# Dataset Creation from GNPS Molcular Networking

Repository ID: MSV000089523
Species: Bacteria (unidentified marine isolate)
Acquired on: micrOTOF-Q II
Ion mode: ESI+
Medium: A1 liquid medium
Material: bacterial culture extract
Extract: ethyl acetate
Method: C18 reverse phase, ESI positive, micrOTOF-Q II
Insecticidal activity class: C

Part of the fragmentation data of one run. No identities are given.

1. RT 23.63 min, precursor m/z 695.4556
105.0709|10 130.0577|7 270.0299|8 271.1194|8 305.1327|15 317.1541|12 341.1322|71 342.1466|15 363.1784|9 381.1711|107
382.1722|33 383.1861|16 391.2944|9 393.1711|12 393.3000|8 406.2155|11 439.1906|20 481.3018|9 582.4529|9 601.4198|9
619.3990|64 620.3950|26 649.4746|10 677.3907|8 679.4277|8 680.4941|13 693.4474|17 695.4556|999

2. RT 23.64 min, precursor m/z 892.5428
143.0323|566 300.2893|566 335.2296|999 343.1310|682 420.1972|932 448.2943|682 451.2635|899 474.2408|682 483.1020|649 484.2800|882
491.1787|566 492.1775|633 532.3022|649 537.3892|599 545.1656|716 579.2791|682 591.5178|749 612.2032|749 614.3771|782 647.3752|816
652.2950|699 695.4527|716 723.6855|616 826.1819|566 860.4583|583 876.2206|583 876.5634|716 877.5438|649

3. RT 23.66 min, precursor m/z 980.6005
105.0657|999 106.0907|82 131.0673|58 133.0865|94 309.1666|64 322.2034|56 335.2079|56 345.0778|52 353.2184|50 373.2202|52
407.1003|54 413.3438|50 418.1411|98 442.3952|57 501.0785|50 505.3426|66 506.3039|58 526.4053|52 531.9898|54 570.2766|51
618.3341|63 642.4420|51 666.3834|51 739.7195|62 799.5236|52 825.5696|54 964.5898|125 965.5668|55

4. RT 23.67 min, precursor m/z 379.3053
74.9021|252 93.0457|315 98.1128|336 103.0219|126 112.1104|368 118.0598|578 159.1551|452 208.9111|168 276.1281|168 279.2223|358
297.0921|358 306.1359|431 317.1791|442 320.2820|294 328.2418|147 340.1844|315 343.2228|368 344.2217|347 345.2319|999 347.2043|116
348.0294|305 350.2758|421 359.7261|116 361.1997|116 363.1755|358 364.2822|442 377.0677|242 377.2722|683

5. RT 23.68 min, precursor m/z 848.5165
103.0464|341 105.0629|639 131.0669|169 132.0903|151 133.0931|206 134.0894|162 147.0981|206 273.1472|154 283.2488|220 299.1705|140
306.0942|147 312.1692|143 322.1457|180 342.3157|147 353.0458|250 392.2209|162 410.2757|253 418.2327|206 423.3098|246 440.1378|162
446.1103|151 459.0970|176 585.2895|165 728.4350|228 813.5081|147 831.5661|143 832.4802|382 848.5079|999

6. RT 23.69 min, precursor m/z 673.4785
118.0822|61 131.0542|45 263.0870|46 309.1525|63 310.1479|47 316.2007|67 345.1723|52 367.1920|199 377.2121|62 378.2328|44
383.3290|95 384.3100|95 425.2261|135 483.2550|68 502.1454|40 541.3124|52 554.3981|43 599.3567|69 600.3732|45 635.3855|46
645.4833|71 655.4561|371 656.4587|202 657.3967|65 658.3877|79 659.4692|43 671.5189|42 673.4709|999

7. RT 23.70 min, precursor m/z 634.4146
103.0405|170 111.0767|35 270.0267|52 277.2129|128 279.2281|32 280.1308|30 293.2050|43 293.7173|40 306.0703|35 321.2321|92
323.1796|51 334.1969|33 335.2099|36 343.2075|29 351.2331|29 373.2834|30 395.2464|35 398.3267|31 501.2316|32 505.2630|169
527.3657|34 559.3806|37 592.4072|29 617.3923|156 618.1373|30 618.3977|53 632.4732|80 634.4119|999

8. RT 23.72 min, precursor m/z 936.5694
105.0747|999 133.0809|274 147.0758|444 270.0260|318 305.0837|333 315.0543|274 329.2054|355 341.1154|266 353.1996|281 374.2144|296
397.1602|289 407.0917|370 416.2646|303 443.3046|414 449.3000|281 506.3156|266 534.2668|303 536.3967|266 565.2647|303 603.3842|400
619.1881|303 635.1830|274 661.4146|274 710.3723|289 839.0015|311 878.9832|311 909.5629|348 921.5110|488

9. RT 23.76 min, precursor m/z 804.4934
101.0593|58 103.0651|75 105.0674|754 106.0746|240 122.0674|96 130.0416|72 147.0792|96 149.1001|69 265.7482|87 303.0920|57
323.2650|61 337.2335|62 339.1042|64 352.6937|73 371.2277|64 383.0888|58 390.0370|68 492.1312|70 698.8209|65 720.4399|61
727.3452|64 738.4102|73 744.4508|58 787.4609|339 788.4741|191 789.2690|68 789.4641|275 804.4899|999

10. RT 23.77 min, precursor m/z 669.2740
95.0815|40 109.0989|45 118.0578|45 187.0846|37 289.0968|40 290.1058|81 292.1106|42 305.1249|257 306.1273|62 307.2622|819
308.2710|58 309.1870|51 320.1161|134 325.2634|75 335.1380|662 336.1499|72 350.1221|51 365.1486|242 371.2243|136 373.2272|34
423.2949|41 460.1277|40 633.4502|466 634.4632|142 635.4648|36 651.4583|47 667.3699|43 669.2691|999

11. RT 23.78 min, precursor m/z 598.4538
100.0755|156 133.0911|181 154.1094|146 157.1223|388 289.2013|143 291.2094|143 292.0611|140 292.2368|162 307.1050|143 309.2183|261
311.2683|248 316.1169|159 319.1103|140 331.2393|226 342.1613|162 345.1648|175 352.2032|169 375.2033|267 395.1113|143 413.2985|220
437.2654|143 466.3248|226 529.2611|169 547.3290|220 581.4251|999 582.4445|185 596.3871|328 598.4527|948

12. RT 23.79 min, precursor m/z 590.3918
93.0575|101 103.0455|212 104.0526|116 121.0615|166 131.0695|164 281.6884|130 290.1781|93 293.2347|149 321.2317|149 325.2348|97
331.0779|103 331.2167|156 343.1334|116 359.1859|118 367.2411|189 374.9746|147 395.3663|103 413.1224|156 435.2541|147 455.3425|97
461.2554|334 462.2421|114 485.6586|107 505.3697|109 515.3667|97 528.2883|101 573.3680|398 590.3900|999

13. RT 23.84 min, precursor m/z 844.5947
105.0674|197 270.0457|182 283.2820|152 307.2575|594 307.3378|227 308.2641|338 316.1871|167 324.0575|178 328.1160|156 336.3008|160
359.2372|152 360.0891|178 373.2281|364 375.1639|167 401.0907|178 417.2578|249 459.1817|167 490.4276|156 511.3031|167 514.2006|163
523.2585|175 598.2841|160 599.3365|238 600.4495|167 603.2448|167 829.5400|186 831.4847|999 844.5915|312

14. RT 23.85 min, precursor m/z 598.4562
99.0747|90 115.0721|273 117.0888|119 136.0705|67 157.1269|105 209.2247|54 215.1434|54 277.1311|72 291.2140|71 295.1952|56
309.2242|88 315.7281|60 331.2422|88 343.1999|108 349.2583|90 355.1445|60 367.2802|96 387.1483|58 428.0914|57 465.3452|176
469.2202|59 545.3394|59 581.4184|767 581.6179|74 582.4224|307 583.4403|76 596.4029|54 598.4560|999

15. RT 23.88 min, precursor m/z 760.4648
105.0660|316 106.0769|29 121.0700|36 130.0456|30 133.0750|34 147.0926|77 292.7036|29 308.2685|39 316.2166|41 350.0621|29
356.1360|31 373.2113|73 375.2095|41 403.2523|37 417.2275|36 419.2353|28 453.2730|46 495.3059|41 515.2578|58 536.3457|29
551.3387|29 639.3634|69 743.4395|332 744.4271|65 745.4700|64 757.4726|72 758.4743|47 760.4601|999

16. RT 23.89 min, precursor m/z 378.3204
102.0898|76 117.1095|65 130.1487|70 145.1214|999 255.0857|52 270.0237|56 271.2193|101 274.1194|55 289.1063|59 289.2413|59
291.0655|51 298.9773|45 313.2511|67 323.1570|64 325.1530|65 325.2565|56 333.2269|58 334.1244|68 335.1496|54 342.1357|55
343.2452|74 349.0200|42 359.2031|55 361.2424|46 363.3008|45 375.2180|45 376.2127|62 376.3440|141

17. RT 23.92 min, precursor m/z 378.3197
106.0713|56 107.0851|87 109.0581|58 115.9657|52 119.0801|47 130.0538|75 145.1224|999 146.1266|76 159.0227|41 263.1054|63
306.1315|46 311.2806|55 312.1606|59 322.2011|49 331.0050|41 333.1986|47 333.8865|53 343.2494|58 344.2642|125 355.1544|52
361.2980|210 363.3120|59 376.2021|122 376.3553|53

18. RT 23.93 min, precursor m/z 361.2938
97.0598|100 105.0324|999 106.0578|105 109.0574|88 109.0973|103 112.9177|57 121.0491|88 142.9566|76 181.1560|43 293.2014|79
296.9839|53 305.2351|67 316.2498|110 319.0815|93 321.1471|115 324.2531|91 325.2574|53 326.1944|65 342.2159|93 343.0892|91
348.0957|136 359.1631|120

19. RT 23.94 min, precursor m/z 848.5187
105.0705|999 106.0715|211 133.0855|91 254.1905|44 267.1752|49 283.1772|53 290.0522|49 314.2260|48 315.1569|48 343.1056|45
408.2108|53 441.2811|76 486.2895|55 505.8945|50 509.4508|57 510.1397|57 531.1802|55 546.3722|47 588.3998|47 604.3356|55
627.2238|57 729.4415|73 733.4637|72 777.1290|48 831.4830|50 832.4875|329 833.4937|219 848.5099|302

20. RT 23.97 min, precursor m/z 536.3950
95.0825|52 107.0877|46 109.1034|72 307.2610|999 308.2669|218 309.2708|103 325.2726|75 501.3698|113 502.3756|41

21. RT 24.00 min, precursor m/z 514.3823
111.0448|108 114.0088|105 117.0815|93 130.0515|101 146.0742|143 154.1243|97 270.0271|290 270.1085|93 272.1588|128 273.1560|187
290.1602|136 297.1276|115 299.2552|112 369.3098|187 370.2953|841 371.2965|154 387.3131|185 403.2447|101 443.4590|92 470.3734|110
479.3468|203 486.3912|504 487.3745|147 496.3808|999 497.3613|456 498.3365|93 512.4171|192 514.3862|603

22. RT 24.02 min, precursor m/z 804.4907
105.0661|999 106.0654|151 121.0666|55 133.0882|82 373.2118|75 446.2621|46 549.3190|45 683.4000|111 684.4099|69 685.3870|83
787.4792|211 788.4767|237 789.4568|131 790.4551|57 804.4889|694

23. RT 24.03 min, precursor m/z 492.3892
109.1007|49 130.0393|429 263.2352|110 307.2633|999 308.2672|171 325.2813|58 413.3145|43

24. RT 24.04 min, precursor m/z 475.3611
105.0679|841 108.0815|514 126.1071|396 130.0364|366 142.9448|435 156.9703|485 192.0305|406 252.0679|416 269.1499|614 280.1556|455
307.2608|416 309.2690|406 337.2246|376 341.1264|396 343.1566|366 352.3340|534 361.1782|396 361.9308|366 371.0100|386 412.3303|406
415.2430|653 418.1272|514 419.3322|445 439.3164|722 456.3811|416 457.3473|514 473.3045|425 475.3596|999

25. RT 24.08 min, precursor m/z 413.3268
91.0501|385 93.0687|385 105.0649|359 109.1211|420 116.0548|359 240.7258|228 263.0641|394 263.2390|464 267.1793|420 273.0155|359
283.2382|377 289.2495|307 291.2227|228 294.2045|298 300.2593|280 304.1013|289 307.2653|999 311.3134|315 341.2653|298 342.2490|298
356.0289|236 362.2980|280 377.2566|236 392.0224|236 395.2233|298 397.2932|368 410.2315|377 411.3454|701

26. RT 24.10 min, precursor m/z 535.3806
95.0816|240 97.0579|110 105.0653|235 119.0859|140 128.1083|87 265.2099|108 272.0000|100 303.1440|87 307.2584|999 308.2479|148
320.2349|87 325.2688|153 333.1863|93 346.2319|95 365.2620|102 388.2877|91 391.2841|93 398.2525|98 401.0843|89 413.3246|112
421.0947|119 474.2992|117 475.3673|87 506.8978|93 515.3185|108 532.3747|138 533.2203|312 535.3854|274

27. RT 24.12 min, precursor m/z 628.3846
101.0565|133 105.0749|997 121.0718|263 269.1459|300 307.2636|439 308.2655|194 309.1718|184 312.0996|174 313.1778|238 314.0409|150
328.1916|177 333.1371|150 353.3008|243 359.1142|165 373.2066|317 379.7394|152 385.2444|140 392.2721|133 403.2334|464 414.3099|137
493.2877|142 507.2831|883 508.3056|179 611.3637|999 612.3593|594 626.2421|135 626.4405|457 628.3828|746

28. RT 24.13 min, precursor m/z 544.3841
107.0839|217 112.0848|240 121.0607|254 130.0484|335 154.0969|363 270.0354|302 287.2641|302 292.0650|344 293.0669|302 309.0137|240
310.0557|245 316.1227|273 323.2282|221 332.1793|245 371.2218|240 375.1289|240 383.1603|221 409.2868|363 421.0954|245 426.1032|302
492.8014|226 501.3484|283 506.4108|226 524.4369|325 526.4011|250 541.3760|410 542.1630|834 542.4702|999

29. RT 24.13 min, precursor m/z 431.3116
92.0484|174 98.9797|221 103.0467|159 105.0726|286 119.0823|156 137.0630|460 271.2103|206 289.2181|148 293.2163|177 294.2201|174
297.2286|163 299.0999|177 307.2643|261 327.2182|174 335.1296|156 339.1792|156 344.2572|163 345.2316|148 357.2227|163 359.1825|156
367.3103|181 388.1121|170 397.2960|174 412.1864|148 413.3203|156 414.3122|322 429.3468|854 431.3098|999

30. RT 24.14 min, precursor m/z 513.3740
100.0873|400 121.0829|326 147.0924|584 255.2091|459 273.2079|341 273.2954|637 306.2138|326 333.2548|392 334.1186|555 343.2166|385
353.1376|326 363.2847|318 371.2209|562 384.1601|414 388.3142|348 395.2097|333 399.3009|459 407.2179|377 410.2761|348 413.2664|414
434.2568|333 441.3281|341 446.2939|496 458.3155|318 487.3024|333 495.2071|311 495.3492|348 511.3706|999

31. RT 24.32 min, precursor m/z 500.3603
101.0686|769 102.0661|325 102.1387|373 105.0599|317 106.0585|547 107.0585|547 117.0888|730 121.0631|349 123.1180|373 130.0367|753
133.0852|999 295.2015|436 309.1797|515 328.1917|317 333.0101|317 335.2408|389 350.2557|309 353.2220|309 369.2641|357 372.2740|325
381.2652|325 394.0962|325 434.0506|373 437.3397|317 459.2709|492 471.1811|341 481.3658|523 498.0810|333

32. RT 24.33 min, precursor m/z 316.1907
98.0986|283 106.0348|349 111.0394|377 121.0414|264 122.0617|377 131.0303|424 132.0650|264 133.0509|387 135.1141|377 136.1065|584
137.0426|321 148.0572|339 149.0684|311 172.0377|245 222.7839|226 254.0995|311 263.2184|377 273.2194|255 280.2409|330 281.1881|462
284.0911|999 285.0934|547 287.0186|387 298.0997|518 299.1945|273 300.1756|434 300.2624|679 301.1618|471

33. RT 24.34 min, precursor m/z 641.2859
111.0966|79 130.0518|63 290.0984|71 294.0927|56 305.1263|178 321.1350|89 326.2005|125 335.1419|185 336.1497|128 340.2172|72
343.1322|999 344.1407|208 345.1377|160 357.1327|68 418.3599|53 420.2276|52 447.2405|56 459.3245|69 523.1219|66 571.3647|85
571.5391|53 582.2415|79 589.3723|57 591.3876|85 607.2395|56 639.2289|100 639.3671|64 639.5145|129

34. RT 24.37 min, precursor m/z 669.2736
105.0700|67 109.0954|47 118.0648|46 121.0616|45 127.0792|42 293.1551|43 303.1195|41 307.1530|57 307.2526|90 320.1190|146
321.1244|96 335.1360|999 336.1493|124 337.1258|49 343.1349|78 371.2218|45 551.3193|97 633.4300|50 637.2420|59 651.2612|41
652.2643|46 667.3610|42 669.2666|757

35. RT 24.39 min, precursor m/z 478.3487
105.0649|510 111.0783|257 117.0895|402 119.0816|199 130.0542|249 133.0833|282 227.9466|211 269.1784|220 279.0692|245 287.2556|199
294.1063|207 343.1335|991 349.3076|303 357.7166|203 385.1716|261 409.1302|224 421.2387|203 424.3018|220 425.2293|274 432.1179|469
433.1333|299 440.3252|299 443.2654|274 444.2435|348 458.2929|245 459.2908|344 461.2918|999 472.2789|211

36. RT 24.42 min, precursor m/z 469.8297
97.0632|480 105.0723|999 106.0831|468 109.0993|506 119.1516|531 121.0959|480 130.0748|658 135.1379|582 149.0952|531 268.2019|544
272.0460|544 273.1094|557 290.1783|582 299.2692|683 302.1488|468 310.1956|480 321.1628|506 345.2878|531 364.2140|468 390.2724|607
394.3523|569 402.1129|544 417.4968|468 451.3070|923 453.2412|582 454.2370|468 465.1859|569 467.1631|708

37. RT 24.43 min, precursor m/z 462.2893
130.0455|999 131.0846|262 174.9697|212 261.1587|222 281.1906|439 286.1758|394 291.0515|227 293.2305|227 297.2827|217 307.2199|202
323.0636|207 333.1953|207 344.1302|267 352.2092|222 355.2867|247 358.1297|222 367.2227|389 367.4037|237 369.0467|202 373.2867|318
374.1498|197 392.0783|217 425.5005|237 429.3547|535 430.3552|227 451.8000|247 460.3573|303 462.2890|580

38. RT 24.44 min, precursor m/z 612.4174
100.0663|280 101.0562|258 111.0684|269 113.0536|296 127.1377|280 133.0916|258 135.0457|291 143.0847|285 270.0391|258 275.0938|291
279.1444|291 283.0955|280 291.2335|478 316.1870|999 343.1310|697 355.2570|302 366.2610|357 375.2061|285 393.2606|263 417.2239|335
423.2511|351 424.2858|258 425.2834|302 426.2886|263 594.4747|285 603.3983|263 609.4883|439 610.3994|428

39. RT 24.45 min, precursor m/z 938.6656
343.1286|999 344.1378|282 345.1398|119 346.0570|43 384.1440|68 385.1508|50 443.2709|44 641.2798|49 642.2744|55 644.3382|62

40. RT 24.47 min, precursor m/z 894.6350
270.0221|638 343.1251|617 344.2196|744 350.2216|723 382.2160|638 394.1447|510 418.1266|701 424.1412|701 453.3970|680 479.2646|595
483.3133|425 511.3452|701 528.1794|531 533.5067|786 539.2879|531 546.3401|489 550.2946|893 570.5933|638 663.2750|489 686.1908|425
711.3130|595 744.8979|638 804.5019|510 811.5410|595 832.3918|510 847.4155|553 857.9805|404 879.5724|999

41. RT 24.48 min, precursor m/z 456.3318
96.0448|576 105.0650|705 123.0783|589 133.0820|755 155.0927|551 177.1147|653 248.0807|551 283.1992|564 289.2000|640 295.2059|807
306.1280|551 315.1747|564 324.3192|576 326.1288|628 328.0538|551 339.3211|640 365.2953|564 382.1128|833 391.1276|602 394.3391|576
399.1465|576 415.2419|589 419.2744|589 423.2812|973 430.1064|820 437.3453|576 453.3298|602 454.3614|999

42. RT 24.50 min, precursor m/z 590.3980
91.0474|278 97.0995|290 106.0676|364 108.0798|314 109.1008|296 130.0428|481 166.0928|290 270.0407|475 270.2393|302 281.0783|370
287.0121|284 293.2039|715 295.2048|271 299.1795|376 311.2486|407 321.2437|425 329.7580|351 342.2455|395 343.1376|999 344.1308|333
353.2084|463 423.3316|278 454.2815|425 455.3546|278 468.0263|327 474.4941|284 569.4684|364 573.3328|296

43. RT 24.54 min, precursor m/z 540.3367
96.0400|103 103.0478|47 105.0669|596 114.0411|46 121.0828|43 147.0784|44 263.0997|42 270.0335|89 273.1414|68 279.2234|48
296.1781|41 309.2731|45 315.1800|737 316.1842|98 343.1423|46 369.3347|40 375.1967|45 377.2859|46 383.3445|68 419.2422|999
420.2564|170 429.1594|42 476.3248|40 504.3090|40 512.4734|43 523.2951|68 538.1783|53 540.3423|98

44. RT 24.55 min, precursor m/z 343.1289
95.0814|327 105.0648|672 107.0649|389 111.0752|628 119.0912|530 121.1043|398 131.0804|230 165.1341|318 173.1596|433 230.2851|407
270.1490|300 281.2432|486 289.3560|141 299.1653|292 303.2082|177 307.2563|256 308.8293|97 310.3133|336 324.3445|274 326.1951|327
327.2296|999 330.9803|80 339.1889|336 341.2365|186 341.3385|292

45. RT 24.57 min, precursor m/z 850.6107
92.0493|363 102.0542|341 117.0893|507 284.2833|288 287.2579|341 301.0707|280 307.2638|310 323.0885|341 341.3092|363 343.1211|999
344.1393|522 379.1244|371 409.2921|310 431.2648|310 432.2767|273 474.8458|431 478.0797|371 517.3686|409 579.2905|341 606.1520|325
664.3891|280 664.9236|295 776.3409|303 831.1985|310 833.5615|424 834.5836|310 835.5682|409 836.5917|409

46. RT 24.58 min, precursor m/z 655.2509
118.0619|60 293.1209|56 305.1208|63 307.1425|144 320.1090|90 321.1446|946 322.1454|294 323.1400|107 335.1363|999 336.1436|197
339.1622|60 343.1243|618 345.1174|61 359.1023|126 362.1700|106 510.1924|98 511.2027|71 517.1277|63 610.2247|146 637.2006|58
637.3994|159 638.2311|287 638.3923|102 639.2283|76 652.5367|171 653.1837|425 653.5186|130 655.2518|844

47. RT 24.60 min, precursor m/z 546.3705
105.0713|536 110.0631|268 117.0872|327 129.0818|346 135.8421|268 268.1464|300 270.1430|281 273.2209|359 291.2198|999 309.1947|385
315.1689|287 317.2588|327 333.2445|287 369.3240|294 382.2754|261 395.1663|268 395.7327|398 411.2342|313 449.2881|287 459.2812|398
483.1765|281 483.3793|261 513.2905|320 520.3230|274 526.3759|353 528.3201|287 529.2606|503 544.3475|398

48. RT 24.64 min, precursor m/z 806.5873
125.0975|94 130.0528|107 167.1694|86 221.1536|72 258.1548|77 287.2548|69 291.1277|81 293.1902|92 316.1074|111 323.2471|74
327.1928|121 343.1257|114 353.2505|81 366.2390|62 407.2018|84 432.0664|76 438.9756|67 443.4120|67 461.3313|76 475.1783|87
508.1184|72 696.1739|72 696.4185|64 789.5427|134 790.5576|131 791.5521|143 793.5290|84 806.5826|999

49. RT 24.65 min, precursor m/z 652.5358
115.0876|42 303.1267|40 316.1935|70 317.2007|56 320.1099|56 321.1461|999 322.1495|118 335.1395|276 336.1499|40 339.1605|135
341.1545|54 359.1039|45 362.1673|102 424.1630|45 504.4285|45 592.3504|41 610.2178|77 638.2239|97 649.3831|59 650.4134|121
652.5364|658

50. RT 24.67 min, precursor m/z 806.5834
90.0574|47 133.0909|42 266.1647|46 275.1257|38 295.1141|46 327.1986|40 344.1421|61 384.2730|36 398.2457|72 400.0491|48
401.2963|40 406.0863|43 418.1366|41 449.3525|43 451.2672|53 477.2795|46 485.2790|63 488.4906|54 497.3485|36 635.5825|42
657.2599|39 732.6652|41 740.2202|41 772.4960|50 789.5464|64 790.5470|106 791.5497|96 806.5792|999

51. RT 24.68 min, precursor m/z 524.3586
101.0405|208 116.0629|489 121.0638|545 137.0551|255 155.0864|234 235.1373|246 257.1432|221 268.1516|255 270.0767|221 277.2135|255
288.1016|459 290.1023|355 291.2248|999 293.0567|203 299.1912|389 313.2690|748 328.2974|208 337.2256|311 353.2058|294 355.2280|212
381.1969|208 390.1195|216 408.3088|251 465.2976|272 489.3255|368 507.3478|277 522.3470|242 524.3531|389
